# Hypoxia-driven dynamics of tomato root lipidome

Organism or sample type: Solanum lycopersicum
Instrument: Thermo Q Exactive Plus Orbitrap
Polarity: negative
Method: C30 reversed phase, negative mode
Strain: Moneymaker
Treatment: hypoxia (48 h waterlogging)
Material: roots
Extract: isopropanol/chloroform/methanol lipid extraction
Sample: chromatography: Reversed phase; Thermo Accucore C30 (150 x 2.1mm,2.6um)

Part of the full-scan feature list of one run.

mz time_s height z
176.912 447 8.6e4 -
610.409 447 7.1e4 -
130.928 447 2.0e5 -
115.959 448 8.6e4 1
144.978 448 7.6e4 -
133.922 450 4.5e5 -
112.946 451 7.0e4 -
149.936 451 4.7e5 -
114.933 451 3.3e5 -
113.987 451 2.7e5 -
112.980 451 8.9e4 -
176.912 453 1.7e5 -
131.914 454 3.0e5 -
130.928 454 2.4e5 -
605.406 454 2.0e5 1
134.920 454 1.4e5 -
115.878 454 8.9e4 -
144.865 454 8.5e4 -
117.924 455 1.1e5 -
115.915 455 9.3e4 -
655.443 455 8.1e4 -
149.936 457 4.7e5 -
147.920 457 1.2e5 -
144.928 457 8.4e4 -
145.086 457 6.4e4 -
792.482 458 2.4e5 1
213.910 458 1.8e5 1
210.916 458 1.0e5 -
128.927 458 6.7e4 -
160.990 458 6.1e4 -
114.933 460 3.3e5 -
115.879 460 8.8e4 -
112.945 460 9.6e4 -
118.923 461 4.9e5 -
580.362 462 1.1e5 -
449.364 462 8.7e4 1
133.922 463 4.6e5 -
522.356 463 2.5e5 1
112.980 463 8.6e4 -
113.023 463 1.2e5 -
130.928 464 2.2e5 -
134.894 467 4.0e5 -
923.505 467 6.0e4 -
133.922 469 4.4e5 -
112.945 469 8.8e4 -
144.865 469 7.3e4 -
115.915 469 8.4e4 -
118.923 470 5.5e5 -
131.914 470 2.4e5 -
840.539 470 6.5e4 -
149.936 471 4.9e5 -
112.980 471 9.4e4 -
115.915 472 7.0e4 -
113.023 472 1.1e5 -
113.024 473 7.5e4 -
100.924 473 2.8e5 -
133.922 474 4.2e5 -
115.879 474 8.2e4 -
144.866 474 7.1e4 -
118.924 474 4.4e5 -
144.917 475 7.4e4 -
704.429 476 1.8e5 1
327.290 476 1.0e5 -
112.980 478 9.5e4 -
113.023 478 1.2e5 -
117.924 479 1.1e5 -
115.959 479 8.1e4 1
144.978 479 6.9e4 -
117.918 479 3.7e5 -
144.917 479 6.7e4 -
133.922 481 4.4e5 -
113.925 481 5.2e5 -
669.458 481 1.1e5 1
115.924 481 7.7e4 -
115.916 481 7.1e4 -
112.980 482 9.7e4 -
112.945 482 9.6e4 -
115.878 482 6.9e4 -
113.925 482 5.1e5 -
146.922 482 9.7e4 -
115.915 483 8.1e4 -
144.916 483 7.7e4 -
112.980 483 1.2e5 -
158.990 483 7.6e4 -
162.018 483 6.4e4 -
117.918 484 3.3e5 -
131.914 484 2.0e5 -
112.945 487 1.2e5 -
115.879 487 7.1e4 -
399.348 487 6.1e4 1
133.922 487 4.3e5 -
131.914 487 2.2e5 -
113.987 488 3.8e5 -
429.189 488 8.1e4 1
542.164 488 7.8e4 1
112.946 489 1.3e5 -
114.933 489 2.9e5 -
131.914 489 2.2e5 -
100.924 491 2.7e5 -
158.990 491 8.8e4 -
115.960 491 6.8e4 -
115.915 491 6.7e4 -
794.498 491 7.4e4 1
274.896 491 6.3e4 1
101.923 492 7.9e4 -
115.916 493 6.4e4 -
113.022 493 1.1e5 -
144.979 494 6.1e4 -
130.928 494 1.9e5 -
280.898 494 6.3e4 -
336.855 495 6.7e4 1
259.900 495 3.0e5 -
112.945 495 1.3e5 -
593.406 495 1.2e5 1
115.878 495 7.3e4 -
115.923 495 6.9e4 -
144.928 495 5.9e4 -
114.933 496 3.1e5 -
428.187 496 3.0e5 -
256.906 496 1.5e5 -
248.960 496 9.9e4 -
112.980 497 1.4e5 -
158.967 497 7.1e4 -
383.189 497 2.2e5 -
115.915 498 6.5e4 -
101.932 499 2.9e5 -
130.928 499 1.9e5 -
149.936 499 4.6e5 -
133.922 499 4.2e5 -
117.918 499 3.0e5 -
218.877 499 8.5e4 -
261.914 500 8.9e4 -
131.914 500 2.2e5 -
113.023 500 1.6e5 -
115.959 500 7.1e4 -
112.980 501 1.2e5 -
117.918 503 2.7e5 -
176.912 504 8.8e4 -
113.925 505 4.3e5 -
100.924 505 2.1e5 -
158.990 505 1.1e5 -
158.981 505 6.2e4 -
115.924 505 6.0e4 -
113.023 506 1.4e5 -
112.946 507 1.2e5 -
624.424 509 3.7e5 1
113.023 509 1.6e5 -
619.421 511 3.1e5 1
112.945 511 1.1e5 -
158.968 511 6.2e4 -
133.922 514 4.1e5 -
117.918 514 2.6e5 -
114.933 514 2.3e5 -
112.980 514 1.2e5 -
113.024 515 1.3e5 -
112.946 516 1.0e5 -
837.483 516 1.0e5 1
303.898 517 2.9e5 1
853.487 518 2.6e5 1
112.945 520 1.3e5 -
257.908 520 1.5e5 -
112.980 520 1.3e5 -
114.988 520 1.0e5 -
113.987 521 4.4e5 -
117.918 521 2.7e5 -
114.933 521 2.5e5 -
100.924 521 2.3e5 -
199.850 521 2.1e5 -
131.070 521 6.3e4 -
206.972 521 6.0e4 -
158.990 523 9.3e4 -
538.378 523 1.3e5 -
789.479 525 3.2e5 1
112.946 526 1.3e5 -
113.024 526 1.1e5 -
146.922 528 1.3e5 -
115.879 528 6.8e4 -
417.876 529 8.9e4 -
121.028 531 3.2e5 -
115.924 531 6.2e4 -
279.072 532 1.7e5 -
112.987 532 1.3e5 -
115.960 532 6.0e4 -
133.922 532 4.1e5 -
117.918 532 2.8e5 -
114.933 532 2.7e5 -
112.980 532 1.4e5 -
113.024 532 1.2e5 -
101.940 532 1.0e5 -
115.915 532 6.6e4 -
144.916 532 6.2e4 -
112.945 534 1.3e5 -
260.899 534 7.4e4 -
144.928 534 6.2e4 -
113.023 536 1.7e5 -
115.959 536 6.3e4 -
607.422 537 1.1e5 -
341.306 537 7.3e4 -
112.980 537 1.3e5 -
113.024 537 1.1e5 -
